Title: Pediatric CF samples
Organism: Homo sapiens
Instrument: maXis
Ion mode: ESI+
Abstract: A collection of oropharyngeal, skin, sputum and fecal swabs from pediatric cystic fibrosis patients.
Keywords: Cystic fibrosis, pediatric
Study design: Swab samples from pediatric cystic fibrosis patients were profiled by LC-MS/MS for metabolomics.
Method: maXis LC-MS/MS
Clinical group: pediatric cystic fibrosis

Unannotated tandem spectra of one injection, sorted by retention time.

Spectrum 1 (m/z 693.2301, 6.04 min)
Product m/z:
105.036 193.127 335.214 337.103 338.106 349.185 365.091 365.135 366.142 379.112 379.209 381.120 382.121 691.380
rel. int.:
4 3 2 100 19 2 5 15 3 26 2 3 3 3

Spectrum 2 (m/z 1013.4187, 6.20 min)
Product m/z:
273.153 337.110 391.240 452.245 511.269 571.288 812.372 894.384 932.413 953.400 954.402 955.403 1010.478 1013.417
rel. int.:
3 5 3 5 4 3 4 3 3 9 4 3 3 100

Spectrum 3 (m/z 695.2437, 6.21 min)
Product m/z:
335.219 337.103 338.104 381.129 382.134 383.131
rel. int.:
3 17 3 100 17 5

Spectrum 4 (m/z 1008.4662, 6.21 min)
Product m/z:
331.206 391.225 392.227 451.245 452.250 511.271 571.290 572.297 631.310 751.348 811.372 812.366 871.391 953.416
rel. int.:
28 33 33 62 62 100 60 29 27 42 71 22 29 30

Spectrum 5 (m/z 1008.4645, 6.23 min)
Product m/z:
331.217 337.105 391.231 451.245 452.247 511.268 512.271 571.286 631.310 691.330 751.349 811.369 871.399 1008.464
rel. int.:
28 28 61 63 28 100 28 74 31 35 31 40 38 39

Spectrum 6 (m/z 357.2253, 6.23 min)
Product m/z:
93.072 105.033 105.065 109.030 120.928 121.029 136.922 154.931 163.078 165.087 172.942 176.118 179.070 190.952
rel. int.:
6 100 6 8 5 26 14 8 35 6 9 6 15 14

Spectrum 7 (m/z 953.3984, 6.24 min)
Product m/z:
145.101 263.139 291.120 305.173 386.220 441.200 512.265 531.423 533.346 639.320 785.725 894.391 951.511 953.393
rel. int.:
8 9 8 11 9 8 12 9 8 8 11 11 9 100

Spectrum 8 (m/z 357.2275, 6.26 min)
Product m/z:
105.034 105.063 106.044 121.027 121.106 136.920 163.077 179.068 190.954 208.961 233.102 321.237 333.166 357.230
rel. int.:
100 8 8 24 8 7 51 13 11 23 9 11 7 8

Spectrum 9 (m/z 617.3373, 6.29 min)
Product m/z:
113.059 128.119 235.089 288.123 305.208 337.101 338.108 351.186 365.127 369.194 381.132 382.127 469.041 512.344
rel. int.:
10 10 16 12 23 100 47 13 16 21 13 11 12 10

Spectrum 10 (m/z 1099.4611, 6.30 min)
Product m/z:
159.088 211.106 266.125 283.154 337.108 338.113 382.392 407.238 478.257 573.844 835.379 863.651 931.457 1099.463
rel. int.:
5 5 6 4 22 6 4 8 8 5 6 5 5 100

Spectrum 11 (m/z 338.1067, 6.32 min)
Product m/z:
105.033 120.992 121.098 123.046 131.086 135.046 149.023 149.059 151.061 163.102 219.011 233.034 259.168 338.107
rel. int.:
100 31 33 43 34 33 39 73 31 34 56 41 64 70

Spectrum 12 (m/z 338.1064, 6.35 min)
Product m/z:
105.034 105.088 106.034 121.063 123.078 137.076 149.055 151.068 152.069 173.133 200.988 211.986 336.198 338.104
rel. int.:
81 37 59 25 24 25 45 23 25 22 23 22 22 100

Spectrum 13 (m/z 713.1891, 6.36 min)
Product m/z:
149.065 285.063 337.101 357.258 371.077 373.224 389.086 399.074 400.078 401.077 411.055 417.085 418.091 469.039
rel. int.:
6 5 11 4 10 5 10 100 28 6 8 81 20 5

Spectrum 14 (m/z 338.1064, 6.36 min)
Product m/z:
91.056 105.032 106.039 108.043 150.064 152.067 155.976 160.997 193.934 217.988 219.015 237.023 254.153 302.209
rel. int.:
13 100 13 18 26 33 15 21 15 14 13 15 14 14

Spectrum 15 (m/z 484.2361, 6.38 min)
Product m/z:
105.033 149.059 150.062 326.106 327.107 329.086 330.091 355.100 356.106 357.103 459.127 460.129 461.128 477.136
rel. int.:
21 75 9 100 35 6 3 16 7 4 59 23 11 2

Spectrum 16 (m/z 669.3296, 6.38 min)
Product m/z:
261.223 334.090 337.106 353.077 354.081 355.077 355.212 356.225 373.223 374.228 375.229 391.236 392.241 669.327
rel. int.:
3 6 4 70 16 8 17 4 100 24 3 38 8 20

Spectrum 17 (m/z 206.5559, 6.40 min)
Product m/z:
105.033 117.001 147.812 147.984 160.991 165.999 178.999 179.029 184.001 197.011 199.044 202.014 203.014 204.017
rel. int.:
100 14 8 14 56 9 39 8 8 67 9 30 9 7

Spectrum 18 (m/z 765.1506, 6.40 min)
Product m/z:
337.103 338.110 371.206 393.259 451.035 451.223 451.313 452.041 453.033 469.045 470.047 471.053 471.227 670.345
rel. int.:
11 3 2 5 36 3 3 8 4 100 23 5 2 2

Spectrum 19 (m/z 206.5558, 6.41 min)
Product m/z:
77.040 105.034 106.038 147.983 149.059 160.995 164.982 179.000 180.006 184.006 197.013 198.019 202.015 203.019
rel. int.:
9 100 14 21 5 7 6 31 5 14 48 6 16 12

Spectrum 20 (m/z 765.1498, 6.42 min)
Product m/z:
337.102 338.108 373.221 389.087 393.261 447.239 449.003 451.033 452.040 453.044 469.045 470.052 471.053 763.395
rel. int.:
23 6 3 4 3 2 3 35 10 3 100 23 4 2

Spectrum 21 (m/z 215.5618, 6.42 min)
Product m/z:
105.032 116.988 120.088 160.992 165.992 179.002 179.036 184.004 196.932 196.980 197.010 199.077 202.018 204.024
rel. int.:
100 4 5 43 8 33 4 10 7 7 67 4 9 4

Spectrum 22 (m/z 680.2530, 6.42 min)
Product m/z:
337.104 338.106 365.134 366.139 367.137
rel. int.:
49 9 100 23 4

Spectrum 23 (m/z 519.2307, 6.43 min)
Product m/z:
105.033 149.061 150.063 184.072 282.076 334.096 335.096 337.103 353.169 353.670 371.076 389.101 475.106 493.115
rel. int.:
4 11 3 4 3 100 7 4 7 4 3 3 8 6

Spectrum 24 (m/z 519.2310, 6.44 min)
Product m/z:
105.033 149.060 281.111 285.064 334.095 335.096 336.095 337.104 353.167 371.079 389.093 475.104 493.111 494.123
rel. int.:
5 10 3 3 100 8 3 3 12 4 3 3 4 3

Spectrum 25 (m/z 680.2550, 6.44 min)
Product m/z:
337.104 338.107 365.134 365.223 366.138 367.144
rel. int.:
43 9 100 3 22 2

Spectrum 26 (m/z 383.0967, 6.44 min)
Product m/z:
105.034 107.054 149.059 199.044 200.044 206.109 215.022 225.060 227.057 251.075 253.055 259.086 269.090 381.151
rel. int.:
41 7 100 25 13 8 9 18 10 8 13 9 12 9

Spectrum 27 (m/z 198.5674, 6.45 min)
Product m/z:
77.040 91.053 105.032 119.036 163.027 165.021 171.125 173.018 181.033 181.111 182.038 186.029 189.034 197.009
rel. int.:
10 8 100 8 21 9 8 13 40 10 10 9 12 11

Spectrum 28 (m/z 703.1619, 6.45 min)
Product m/z:
149.060 261.221 262.226 334.101 337.105 353.167 353.269 353.669 389.043 390.051 393.257 407.052 408.059 409.053
rel. int.:
28 8 7 11 42 14 18 9 26 8 36 100 9 33

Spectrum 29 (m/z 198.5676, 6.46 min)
Product m/z:
82.945 105.033 137.036 147.980 160.990 163.023 165.019 173.050 179.029 181.032 189.052 197.014
rel. int.:
8 100 6 12 11 25 14 7 7 38 6 8

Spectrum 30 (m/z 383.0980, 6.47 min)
Product m/z:
105.033 106.035 147.078 149.059 149.118 155.109 173.021 181.030 199.046 219.067 225.059 243.140 355.097 381.128
rel. int.:
87 9 9 100 10 8 11 8 36 9 26 8 12 8

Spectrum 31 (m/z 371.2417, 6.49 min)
Product m/z:
98.065 105.033 140.079 149.058 160.989 179.147 181.016 212.066 215.020 217.158 245.068 325.204 337.208 355.222
rel. int.:
7 29 8 100 9 7 8 7 18 7 8 8 19 9

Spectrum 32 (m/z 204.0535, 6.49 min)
Product m/z:
82.036 104.885 105.035 105.097 106.031 109.068 124.997 146.017 146.983 160.989 179.001 179.026 197.014 202.015
rel. int.:
16 29 100 19 33 19 16 21 18 85 50 22 59 56

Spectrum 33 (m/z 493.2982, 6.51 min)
Product m/z:
105.034 149.058 150.062 326.160 334.094 335.097 335.170 335.677 355.214 371.088 373.222 392.242 475.107 491.301
rel. int.:
27 38 12 18 100 31 11 10 9 13 11 9 9 8

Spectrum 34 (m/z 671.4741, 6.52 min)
Product m/z:
105.034 149.061 163.075 231.094 337.105 338.101 355.215 356.224 371.211 373.224 374.227 391.232 669.330 671.470
rel. int.:
13 9 52 9 24 33 31 11 10 100 21 62 17 13

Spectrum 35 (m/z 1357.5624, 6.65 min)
Product m/z:
279.150 337.106 366.140 391.245 392.241 702.298 819.940 857.432 988.153 1216.589 1352.617 1353.626 1354.618 1357.564
rel. int.:
5 5 5 18 6 6 5 5 4 4 5 5 5 100

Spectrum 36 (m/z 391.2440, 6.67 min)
Product m/z:
105.033 105.062 106.045 121.103 149.057 163.074 195.062 329.198 335.152 353.159 354.163 361.148 389.184 391.243
rel. int.:
47 9 9 9 19 17 14 11 19 8 9 8 34 100

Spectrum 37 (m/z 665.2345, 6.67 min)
Product m/z:
337.103 338.106 351.118 352.122 353.123
rel. int.:
54 9 100 22 4

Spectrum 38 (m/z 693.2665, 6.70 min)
Product m/z:
107.087 133.087 243.095 337.102 351.120 352.120 363.253 365.134 366.135 367.089 367.143 379.115 381.123 691.368
rel. int.:
3 2 3 4 67 16 3 100 22 3 6 2 2 3

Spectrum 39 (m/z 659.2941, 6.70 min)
Product m/z:
149.060 163.072 289.118 335.179 337.106 338.113 345.179 346.180 347.184 351.119
rel. int.:
10 6 6 2 12 2 100 11 2 6

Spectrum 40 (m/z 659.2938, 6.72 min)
Product m/z:
149.060 163.074 227.190 229.147 289.118 291.227 331.183 337.102 345.178 346.183 347.186 351.118 352.118 391.239
rel. int.:
10 7 4 3 7 3 7 26 100 15 5 20 3 3

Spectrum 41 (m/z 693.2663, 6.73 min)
Product m/z:
133.084 165.089 291.234 337.108 351.119 352.120 353.123 365.134 366.139 367.149 381.184 451.223 495.253 538.285
rel. int.:
9 5 5 11 62 6 5 100 25 5 4 3 4 3

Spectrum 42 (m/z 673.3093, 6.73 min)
Product m/z:
117.092 149.059 163.074 177.112 331.190 332.193 337.105 345.178 346.184 351.119 357.143 361.206 361.229 365.132
rel. int.:
12 19 81 22 12 16 15 100 15 11 14 10 11 48

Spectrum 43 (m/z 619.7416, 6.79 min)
Product m/z:
89.060 133.085 165.091 177.112 209.114 221.137 247.203 291.231 292.230 337.104 338.106 451.224 495.255 617.290
rel. int.:
12 65 10 50 7 11 19 28 9 100 15 9 7 7

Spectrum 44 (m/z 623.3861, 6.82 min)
Product m/z:
89.060 121.063 133.085 177.112 188.102 221.135 247.204 283.173 291.232 337.103 338.106 407.200 451.228 495.256
rel. int.:
5 5 21 12 5 5 10 4 10 100 24 4 8 5

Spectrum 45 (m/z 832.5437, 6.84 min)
Product m/z:
133.086 165.089 175.096 177.112 188.104 221.136 243.149 247.206 291.232 335.260 824.029 824.532 826.504 832.540
rel. int.:
33 9 13 31 8 23 8 15 30 13 13 13 9 100

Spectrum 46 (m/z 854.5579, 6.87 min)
Product m/z:
133.085 166.089 175.095 177.111 210.122 221.135 247.207 291.232 311.199 327.202 335.261 846.043 846.540 854.557
rel. int.:
26 8 9 20 6 13 14 19 8 8 10 10 13 100

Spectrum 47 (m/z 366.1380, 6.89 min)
Product m/z:
51.929 97.064 105.033 163.074 166.074 192.059 199.022 215.004 215.023 216.026 243.097 277.208 358.163 366.138
rel. int.:
25 20 94 77 16 22 22 22 32 17 21 16 23 100

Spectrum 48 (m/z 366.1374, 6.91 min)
Product m/z:
91.054 105.033 106.037 162.066 177.042 185.009 189.051 201.138 209.065 231.087 233.101 269.144 364.274 366.137
rel. int.:
21 38 43 24 19 20 17 21 19 19 19 19 22 100

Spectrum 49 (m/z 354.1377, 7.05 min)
Product m/z:
105.034 106.037 163.074 164.080 181.032 199.047 200.043 239.074 281.099 303.069 325.091 343.101 344.105 345.101
rel. int.:
100 5 54 5 5 15 3 9 3 8 4 10 6 3

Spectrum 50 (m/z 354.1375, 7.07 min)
Product m/z:
105.033 106.037 163.023 163.074 164.080 181.032 199.043 200.050 263.088 285.060 303.069 325.086 343.101 344.103
rel. int.:
100 7 2 52 5 4 16 3 4 3 13 5 3 2

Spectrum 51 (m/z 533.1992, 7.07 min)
Product m/z:
105.034 163.075 164.077 301.108 362.126 363.129 381.100 399.109 400.111 503.136 504.140 505.144 521.146 522.149
rel. int.:
19 42 4 29 100 14 5 13 3 43 12 3 19 6

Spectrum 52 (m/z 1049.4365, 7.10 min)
Product m/z:
365.134 707.291 707.601 707.787 708.294 709.291 710.291 711.286 725.297 726.304 728.295
rel. int.:
8 100 2 2 53 12 2 2 15 12 2

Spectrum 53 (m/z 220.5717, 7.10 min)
Product m/z:
105.034 106.037 133.022 160.989 164.079 179.001 184.004 197.010 198.017 199.046 202.010 211.031 215.021 216.023
rel. int.:
43 7 4 24 4 14 7 28 5 9 5 4 100 5

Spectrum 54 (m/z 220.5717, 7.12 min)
Product m/z:
105.033 135.045 160.991 163.036 163.072 179.002 180.010 184.004 197.010 199.044 202.020 215.022 216.025 219.011
rel. int.:
74 5 29 5 9 25 6 8 67 6 7 100 10 5

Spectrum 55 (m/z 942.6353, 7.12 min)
Product m/z:
89.060 133.086 165.090 177.110 211.129 219.121 247.203 291.230 397.255 597.429 598.444 612.407 925.604 942.630
rel. int.:
25 26 17 53 14 17 17 44 18 15 16 22 24 100

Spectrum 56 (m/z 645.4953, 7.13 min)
Product m/z:
117.092 127.147 133.085 161.119 163.074 177.113 221.139 301.273 349.159 365.133 367.149 369.192 627.463 628.464
rel. int.:
28 23 91 31 53 100 28 34 25 67 31 23 67 23

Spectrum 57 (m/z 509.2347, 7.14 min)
Product m/z:
105.033 133.086 163.075 164.076 177.112 301.108 327.199 362.126 363.128 381.099 399.111 495.387 503.138 504.140
rel. int.:
17 18 41 5 13 29 20 100 10 6 15 22 48 10

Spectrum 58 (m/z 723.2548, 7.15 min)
Product m/z:
105.036 133.086 163.077 184.073 365.135 381.107 382.111 383.107 721.467
rel. int.:
2 4 2 2 11 100 17 9 6

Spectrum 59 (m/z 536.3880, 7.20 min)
Product m/z:
89.060 133.086 175.092 177.112 221.136 239.147 241.218 265.160 283.171 333.184 362.129 503.124 504.133 534.349
rel. int.:
23 100 9 74 23 8 12 8 15 8 25 8 9 9

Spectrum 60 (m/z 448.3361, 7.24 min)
Product m/z:
89.059 133.085 134.088 175.095 177.111 178.115 221.138 239.068 239.104 283.097 375.198 437.228 445.323 446.303
rel. int.:
20 100 13 9 64 10 27 11 8 20 16 9 9 9

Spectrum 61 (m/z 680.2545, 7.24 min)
Product m/z:
291.232 337.103 338.107 341.265 365.134 366.137 367.141
rel. int.:
3 32 7 7 100 21 3

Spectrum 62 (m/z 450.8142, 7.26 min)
Product m/z:
89.062 97.100 133.085 177.112 221.137 239.147 241.215 283.096 283.180 289.162 333.186 337.205 353.183 449.281
rel. int.:
13 11 100 54 27 13 37 21 12 14 13 21 11 11

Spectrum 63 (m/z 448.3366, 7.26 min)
Product m/z:
89.060 131.074 133.086 134.088 177.112 178.116 195.121 221.143 239.144 283.095 319.192 333.186 371.232 443.306
rel. int.:
30 12 79 14 100 10 11 15 16 18 15 23 11 10

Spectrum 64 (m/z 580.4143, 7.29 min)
Product m/z:
89.060 133.085 134.091 175.095 177.112 183.210 199.126 221.137 227.234 241.215 265.159 271.266 283.172 315.291
rel. int.:
19 100 18 21 66 16 28 46 20 47 25 16 35 16

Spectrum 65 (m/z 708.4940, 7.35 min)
Product m/z:
337.106 365.134 366.138 705.473 708.493
rel. int.:
2 39 10 2 100

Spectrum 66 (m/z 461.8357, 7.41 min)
Product m/z:
85.103 89.059 95.088 133.087 134.092 164.921 175.096 177.111 278.183 292.230 441.320 442.323 459.325 460.334
rel. int.:
19 58 15 95 16 18 19 61 26 17 39 16 100 54

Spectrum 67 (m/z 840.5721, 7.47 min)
Product m/z:
133.085 177.111 183.209 221.141 271.258 836.613 837.448 837.631 840.574
rel. int.:
2 2 2 1 1 3 1 1 100

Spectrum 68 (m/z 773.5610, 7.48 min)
Product m/z:
89.062 111.117 117.092 127.147 133.087 177.110 183.209 184.070 279.228 309.190 319.228 479.317 707.487 771.481
rel. int.:
36 10 14 15 100 62 11 12 12 11 13 12 12 17

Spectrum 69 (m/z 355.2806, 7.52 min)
Product m/z:
129.042 136.917 137.028 145.017 161.030 174.051 197.047 205.074 226.086 273.162 319.207 329.254 337.218 355.280
rel. int.:
4 3 4 4 4 4 4 3 5 3 4 5 8 100

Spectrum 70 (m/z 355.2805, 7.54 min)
Product m/z:
98.976 161.065 177.010 187.087 193.001 207.056 230.140 243.104 261.222 305.140 319.210 337.227 353.269 355.281
rel. int.:
4 8 4 4 4 4 3 4 4 4 5 8 5 100

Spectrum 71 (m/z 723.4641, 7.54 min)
Product m/z:
319.218 320.230 365.133 379.163 423.193 424.195 533.318 601.191 663.455 679.438 680.428 719.472 721.493 723.464
rel. int.:
1 3 1 1 3 2 1 1 4 3 1 1 18 100

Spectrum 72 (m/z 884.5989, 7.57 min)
Product m/z:
133.088 146.985 177.112 223.143 319.219 320.221 332.230 470.671 587.403 588.379 613.254 880.635 881.635 884.598
rel. int.:
5 3 5 4 7 5 3 3 4 3 3 5 9 100

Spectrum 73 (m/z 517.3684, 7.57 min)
Product m/z:
113.096 123.118 143.070 240.153 253.108 277.090 289.156 320.131 333.187 399.303 485.350 514.376 515.348 517.370
rel. int.:
4 3 3 3 3 3 5 3 4 3 4 3 4 100

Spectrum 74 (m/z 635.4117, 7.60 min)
Product m/z:
109.099 184.074 311.253 329.217 337.103 337.207 338.113 365.145 406.752 591.376 617.416 632.421 633.444 635.411
rel. int.:
2 2 3 2 14 2 2 1 1 3 2 2 44 100

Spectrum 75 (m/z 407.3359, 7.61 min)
Product m/z:
91.055 119.088 161.066 163.030 183.115 186.105 192.143 233.064 249.113 251.080 314.226 324.162 337.108 384.238
rel. int.:
42 50 43 48 40 37 37 77 58 100 51 42 38 71

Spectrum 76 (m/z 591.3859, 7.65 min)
Product m/z:
120.063 157.101 277.092 288.207 355.279 362.240 394.356 411.359 531.387 547.350 548.348 589.323 589.424 591.387
rel. int.:
2 2 2 2 2 2 2 3 2 2 3 2 87 100

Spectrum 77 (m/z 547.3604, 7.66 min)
Product m/z:
87.036 163.080 198.146 228.114 233.072 233.113 311.257 337.103 338.107 389.241 487.364 545.364 545.401 547.360
rel. int.:
4 3 4 3 4 3 3 26 5 3 8 91 96 100

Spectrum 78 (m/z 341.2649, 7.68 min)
Product m/z:
48.917 98.976 105.033 106.042 109.103 119.089 145.099 163.075 182.066 207.057 233.068 251.081 283.262 341.267
rel. int.:
9 10 100 15 11 9 9 43 12 11 27 11 10 34

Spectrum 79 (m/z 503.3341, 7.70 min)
Product m/z:
109.101 215.042 274.175 319.133 343.124 415.278 427.181 443.332 444.336 445.195 501.254 501.341 501.370 503.337
rel. int.:
6 11 6 7 9 6 7 8 9 7 28 91 100 47

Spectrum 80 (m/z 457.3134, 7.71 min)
Product m/z:
103.035 139.149 192.078 195.070 253.075 274.191 337.099 347.264 357.307 381.357 400.304 441.317 455.339 457.313
rel. int.:
2 2 2 2 2 2 5 2 3 2 2 2 5 100

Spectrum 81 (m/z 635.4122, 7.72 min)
Product m/z:
77.038 144.064 149.058 201.146 203.051 215.083 325.196 326.201 337.102 338.111 632.453 633.451 635.412
rel. int.:
2 4 3 2 2 2 52 3 48 4 2 88 100

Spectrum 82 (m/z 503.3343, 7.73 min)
Product m/z:
111.087 267.158 443.334 485.345 501.254 501.341 501.372 503.336
rel. int.:
2 2 9 4 2 81 100 23

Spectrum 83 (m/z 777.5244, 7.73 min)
Product m/z:
355.280 356.282 357.291 389.168 445.230 446.234 447.236
rel. int.:
98 21 2 3 100 21 4

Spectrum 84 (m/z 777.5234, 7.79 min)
Product m/z:
355.280 356.283 357.288 389.166 445.231 446.234 447.234
rel. int.:
86 17 2 3 100 21 3

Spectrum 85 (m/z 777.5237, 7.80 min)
Product m/z:
355.280 356.283 357.285 389.170 445.230 446.234 447.235
rel. int.:
83 20 3 3 100 21 3

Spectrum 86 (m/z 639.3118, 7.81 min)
Product m/z:
133.084 217.107 269.135 325.196 326.199 337.104 338.105 339.106 636.407 637.419
rel. int.:
3 3 2 100 20 96 14 3 3 3

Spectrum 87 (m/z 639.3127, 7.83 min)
Product m/z:
123.079 153.091 325.160 325.196 326.204 327.207 337.103 338.105 349.228 355.280 399.353 636.416 637.393 637.439
rel. int.:
2 2 4 100 19 6 71 20 3 3 2 5 2 2

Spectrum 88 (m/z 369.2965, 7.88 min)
Product m/z:
105.069 133.062 152.994 180.999 183.075 197.084 199.211 245.078 253.148 256.173 281.098 324.327 353.271 369.295
rel. int.:
8 6 6 6 5 5 8 7 5 7 7 8 6 100

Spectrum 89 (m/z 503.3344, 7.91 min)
Product m/z:
235.095 443.341 485.314 485.351 501.259 501.375
rel. int.:
2 4 4 3 4 100

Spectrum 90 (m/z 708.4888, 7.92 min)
Product m/z:
142.084 154.085 172.094 190.107 365.135 366.137 510.411 511.416 528.423 529.427 530.433 546.432 547.439 708.492
rel. int.:
7 13 14 8 81 26 25 10 100 37 7 21 10 22

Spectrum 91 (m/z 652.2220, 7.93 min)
Product m/z:
149.058 163.075 337.103 338.105 339.111 355.281 365.134 366.138 527.163 649.203 650.212
rel. int.:
3 3 100 18 3 7 16 4 2 5 2
